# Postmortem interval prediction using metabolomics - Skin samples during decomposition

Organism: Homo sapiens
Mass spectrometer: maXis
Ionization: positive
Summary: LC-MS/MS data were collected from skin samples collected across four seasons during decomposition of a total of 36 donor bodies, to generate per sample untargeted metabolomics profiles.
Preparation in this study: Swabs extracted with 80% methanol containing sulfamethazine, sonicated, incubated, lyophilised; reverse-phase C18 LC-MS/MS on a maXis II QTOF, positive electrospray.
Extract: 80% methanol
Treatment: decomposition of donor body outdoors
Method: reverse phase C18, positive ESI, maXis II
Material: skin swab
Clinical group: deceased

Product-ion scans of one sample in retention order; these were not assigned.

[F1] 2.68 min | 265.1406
m/z;Intensität
265.140;100
249.111;43
247.142;5
247.107;2
237.085;2
236.104;2
236.053;3
232.106;2
229.179;2
223.101;3
217.085;3
215.015;3
211.022;3
208.103;2
208.088;2
207.098;20
205.087;13
203.049;2
197.008;2
194.087;2
189.094;2
189.051;4
187.077;4
187.064;4
179.052;2
179.003;4
173.062;2
169.083;2
165.086;2
161.082;3
159.080;2
137.032;2
133.101;3
129.061;3
121.085;3
109.061;3

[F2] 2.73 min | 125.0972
m/z;Intensität
125.094;100
109.067;15
107.086;42
97.104;26
97.063;17
93.040;24
84.962;33

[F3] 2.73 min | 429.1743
m/z;Intensität
427.241;5
427.143;5
329.118;4
291.015;4
281.137;4
280.120;4
267.160;7
252.133;14
251.130;100
251.057;4
249.096;7
234.105;8
233.119;39
229.039;4
221.112;10
220.098;5
219.103;12
207.101;8
202.094;4
201.090;11
201.061;5
189.093;19
186.014;4
181.085;10
181.055;5
179.050;10
179.019;4
175.073;14
174.094;5
173.100;4
173.083;4
173.042;6
172.049;9
159.076;6
151.027;4
133.049;14

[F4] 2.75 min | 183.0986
m/z;Intensität
183.096;100
177.986;10
161.973;10
160.969;8
159.963;9
155.112;14
155.065;8
154.065;11
141.089;9
140.043;13
137.100;9
123.051;13
106.948;10

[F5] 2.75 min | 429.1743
m/z;Intensität
427.280;27
427.225;16
427.155;13
427.107;17
412.053;12
391.219;15
377.147;11
327.195;14
279.094;13
277.123;16
274.174;11
269.138;11
267.137;15
253.127;14
251.131;100
251.106;26
249.111;34
234.062;14
233.116;70
233.089;24
219.093;22
203.067;14
201.085;25
199.109;12
188.058;18
183.098;13
183.047;12
182.056;14
181.085;14
179.057;12
175.105;11
173.051;15
169.063;11
160.053;15
145.064;21
99.083;18

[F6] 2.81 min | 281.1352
m/z;Intensität
279.231;29
279.116;50
265.251;100
265.144;74
265.110;46
263.106;56
239.065;36
229.190;34
225.109;91
223.103;30
215.022;39
212.082;34
207.100;45
207.072;48
203.082;30
201.133;33
195.176;38
183.094;66
179.103;35
169.092;28
167.072;41
163.111;31
160.081;30
149.147;29
139.113;27
137.039;27
133.086;29
123.039;36
111.122;32
111.075;32
99.107;28
97.099;30
97.050;30
93.052;27
87.026;33
85.101;33

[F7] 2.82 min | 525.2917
m/z;Intensität
525.285;50
491.117;5
461.089;5
428.115;6
343.120;6
338.106;7
337.105;33
323.129;8
312.103;7
297.136;7
295.150;7
295.124;5
283.151;46
283.078;9
281.133;33
279.132;9
268.156;6
268.096;7
268.075;12
267.162;28
267.118;6
265.140;22
265.102;15
238.111;12
237.101;8
225.144;5
221.082;7
220.107;21
219.103;100
219.047;8
207.087;7
203.070;10
189.092;16
181.048;10
165.087;5
159.078;8

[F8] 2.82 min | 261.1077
m/z;Intensität
255.078;26
245.151;20
244.115;32
243.154;64
243.119;61
243.087;71
233.086;29
233.056;38
227.162;83
227.120;38
226.161;26
225.152;36
225.128;36
221.114;36
221.096;36
208.999;34
207.083;29
190.036;30
189.116;37
185.017;35
183.126;33
183.098;100
161.079;38
141.081;36
121.024;24
118.057;56
97.061;65
84.959;50

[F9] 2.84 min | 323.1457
m/z;Intensität
323.148;100
321.301;3
321.205;8
321.165;10
321.134;13
320.967;5
305.926;7
305.180;10
305.113;15
293.064;10
283.237;6
281.016;9
278.170;6
265.180;10
265.143;4
263.122;6
261.155;8
249.110;11
239.151;8
235.081;8
231.101;9
196.074;11
186.960;12
184.077;7
181.030;3
177.076;5
171.106;7
161.037;6
151.115;9
149.062;6
139.072;7
127.036;11
121.059;8

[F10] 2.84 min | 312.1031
m/z;Intensität
312.098;100
310.130;43
310.100;25
298.014;25
296.121;25
295.146;54
293.242;27
293.171;47
293.121;43
275.212;25
241.046;33
240.088;29
233.047;32
228.041;28
224.111;37
219.020;29
211.121;26
208.101;27
207.091;35
204.040;27
196.103;27
193.082;50
167.071;42
167.011;28
165.133;29
161.104;28
159.003;31
151.115;29
149.063;83
147.052;30
127.081;25
123.112;28
109.097;28
107.073;30
101.013;37
87.048;30

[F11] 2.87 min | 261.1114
m/z;Intensität
247.078;75
245.145;35
244.124;54
242.154;58
242.131;49
235.089;33
226.147;61
216.194;80
207.104;100
207.055;58
205.067;84
202.085;49
201.144;46
197.121;68
185.011;56
183.098;93
182.127;72
181.128;54
175.107;58
165.122;52
163.038;75
153.091;81
151.104;96
143.102;48
135.079;45
132.073;69
125.099;72
124.083;69
111.064;40
97.100;61

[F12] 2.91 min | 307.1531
m/z;Intensität
307.151;100
305.139;15
305.100;3
305.063;3
291.207;3
291.150;3
291.116;4
289.137;21
289.070;3
288.093;4
287.145;4
286.014;5
285.115;3
284.130;4
274.108;4
271.171;5
261.128;4
246.975;4
245.147;4
233.068;5
227.055;4
223.101;4
219.106;3
210.020;4
192.104;4
171.093;6
167.066;4
161.087;8
159.098;4
147.058;4
127.034;5
123.114;4
115.079;5
109.066;4
107.048;4
103.031;3

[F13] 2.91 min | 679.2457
m/z;Intensität
456.311;4
406.193;3
391.085;3
369.231;3
369.069;4
368.180;3
367.207;12
367.165;13
366.137;28
365.139;100
365.062;4
351.208;5
344.130;3
343.111;7
339.167;6
338.106;18
337.103;40
337.046;6
335.109;6
323.140;5
313.089;6
309.073;4
307.135;4
297.148;4
297.117;4
283.098;3
265.042;3
243.105;10
239.160;4
217.979;4
192.066;4
181.050;7
181.017;4
163.071;8
137.062;7
108.020;5

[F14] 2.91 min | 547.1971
m/z;Intensität
545.153;12
427.144;11
387.175;11
372.128;9
366.128;9
338.104;26
338.025;9
337.102;100
325.091;9
323.153;9
321.134;14
319.087;16
317.080;11
307.153;42
305.143;14
301.098;17
299.118;11
295.091;13
285.131;17
281.131;9
267.153;49
265.136;22
259.123;9
250.121;10
245.072;10
233.068;21
231.079;12
226.120;9
219.110;9
211.089;13
181.129;9
181.041;23
166.944;12
165.130;11
163.016;9
149.095;10

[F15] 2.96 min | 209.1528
m/z;Intensität
209.150;100
193.159;3
193.107;11
193.079;13
192.099;11
192.080;7
192.021;4
191.146;25
175.103;10
173.099;6
168.150;5
168.134;6
163.081;10
153.096;21
151.102;7
149.129;10
149.060;43
149.039;10
127.114;8
127.074;7
123.087;11
123.032;7
121.063;7
109.098;4
106.122;3
106.071;5
105.035;6
97.056;8
95.084;15
85.055;9
81.070;10

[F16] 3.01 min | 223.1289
m/z;Intensität
223.130;100
207.136;6
207.067;4
206.112;4
205.039;4
190.031;3
163.135;4
163.018;8
162.036;5
137.101;3
112.069;4
107.055;4
103.042;4
101.062;4
97.068;5

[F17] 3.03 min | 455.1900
m/z;Intensität
455.194;36
453.292;40
453.242;65
453.215;39
453.170;34
452.240;28
437.180;31
417.117;34
374.233;32
353.159;31
344.038;25
332.189;29
301.129;29
291.124;73
289.087;30
284.876;31
272.060;38
271.091;30
261.082;26
257.080;25
253.065;27
251.078;24
239.090;28
221.088;25
215.024;36
185.109;67
185.090;29
173.079;27
169.091;27
158.080;26
151.099;38
146.057;38
145.047;25
128.039;53
127.043;100
107.049;27

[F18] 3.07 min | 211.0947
m/z;Intensität
194.032;27
193.165;17
193.069;16
192.079;22
183.054;21
182.038;13
181.110;8
178.054;15
177.052;24
149.058;100
142.136;5
109.071;22
107.053;16
105.032;83
96.985;27
95.081;19
88.046;17

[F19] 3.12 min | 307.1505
m/z;Intensität
307.151;100
305.189;1
305.135;7
305.099;3
291.146;1
290.146;1
289.147;3
289.084;1
286.055;1
285.069;1
263.077;2
261.018;1
252.198;1
245.146;1
245.055;1
235.246;1
227.048;1
221.117;1
218.910;1
209.051;1
207.139;1
205.122;1
205.091;1
203.132;1
192.013;1
187.063;1
183.031;1
179.044;1
157.081;1
153.139;1
145.049;1
145.019;1
125.054;1
123.029;1
107.067;1
103.032;1

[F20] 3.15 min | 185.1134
m/z;Intensität
185.112;100
167.143;7
167.105;9
145.076;5
115.948;8
105.054;5
99.075;7

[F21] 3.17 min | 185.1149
m/z;Intensität
185.112;100
181.125;5
172.218;2
169.081;3
168.146;7
168.117;8
168.050;3
167.129;11
167.111;9
163.121;3
149.011;9
139.108;5
135.943;8
127.078;6
125.100;5
109.101;5
105.036;8
101.055;7
99.077;16
99.036;7

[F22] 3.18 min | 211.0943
m/z;Intensität
211.093;90
195.099;19
195.026;3
194.074;7
193.128;12
193.053;6
189.003;5
182.088;10
175.144;5
171.107;5
165.090;6
155.009;9
153.076;5
150.040;5
149.062;100
143.999;5
133.105;5
105.035;4
95.043;8
91.056;4

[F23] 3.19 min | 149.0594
m/z;Intensität
149.060;100
105.036;11

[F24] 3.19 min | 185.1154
m/z;Intensität
185.114;100
178.984;7
169.079;9
167.145;22
167.089;13
163.115;8
139.007;11
135.943;9
128.948;5
127.095;9
124.051;6
121.103;7
112.071;10
99.081;13
99.055;8
98.068;7
96.087;11
95.071;8

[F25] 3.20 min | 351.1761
m/z;Intensität
351.175;100
349.201;17
349.152;16
342.139;6
335.182;9
333.196;5
333.168;14
331.122;5
319.142;5
315.142;6
306.144;5
291.217;5
284.156;6
266.102;5
252.162;6
248.090;5
236.168;6
235.027;6
227.060;7
223.118;7
219.101;7
217.035;5
214.126;7
211.089;6
211.045;6
206.052;7
197.137;5
185.109;6
185.080;7
181.150;5
169.085;5
165.050;5
161.095;6
158.995;6
107.081;6
95.080;5

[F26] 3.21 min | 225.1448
m/z;Intensität
225.144;100
215.917;1
215.068;2
209.151;3
209.111;1
208.098;2
207.137;11
207.093;2
206.131;2
200.976;1
197.159;2
196.093;2
196.073;2
191.052;1
189.128;2
181.118;4
180.144;2
179.085;2
163.114;2
149.096;1
140.046;2
139.108;1
135.120;3
135.085;2
127.109;3
127.083;1
123.083;2
121.107;2
121.091;1
110.065;2
105.068;1
105.033;3
93.070;2
85.068;2

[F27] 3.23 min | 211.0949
m/z;Intensität
211.093;100
209.121;7
193.125;7
193.091;2
192.094;5
182.091;3
179.067;5
178.069;2
167.099;3
167.061;5
166.202;2
164.121;4
157.109;3
153.042;4
150.064;5
149.057;51
147.099;2
108.085;3
106.040;8
105.035;21
99.049;5
95.085;11

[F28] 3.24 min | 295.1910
m/z;Intensität
293.138;73
279.119;46
277.206;58
277.182;55
259.169;100
249.150;43
247.085;47
238.079;49
237.080;43
233.151;43
233.112;47
219.078;54
214.092;46
211.134;62
202.097;43
201.163;43
199.149;43
197.023;43
193.090;51
189.095;49
177.124;45
169.130;53
165.013;45
151.112;43
135.075;44
127.080;67
125.050;51
123.039;45
113.093;62
111.081;59
109.104;48
109.062;52
100.993;44
95.045;51
93.034;49
91.050;48

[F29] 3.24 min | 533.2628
m/z;Intensität
531.235;26
439.133;25
373.032;28
347.143;26
344.033;25
337.113;31
325.157;33
323.166;26
322.173;39
321.167;29
321.121;56
318.187;32
307.107;100
303.151;35
293.099;39
289.099;56
281.135;27
271.066;28
263.081;24
261.108;24
255.108;31
237.109;26
235.085;26
227.168;49
227.123;30
221.095;24
216.999;25
207.124;28
189.133;27
179.100;33
175.070;27
169.089;35
163.063;69
145.047;56
135.087;36
127.034;59

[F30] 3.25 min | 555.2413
m/z;Intensität
555.241;100
553.306;24
553.246;26
552.024;16
520.326;22
494.243;16
479.267;16
456.249;17
434.121;20
431.154;16
374.062;17
366.094;17
347.181;20
329.063;19
325.045;20
315.109;24
291.068;22
283.143;51
268.087;24
268.048;18
267.122;15
265.141;17
262.061;17
248.176;18
241.126;29
235.087;17
220.062;15
206.093;21
197.091;15
195.066;15
186.120;18
180.068;21
167.074;18
163.112;16
153.092;15
126.890;17
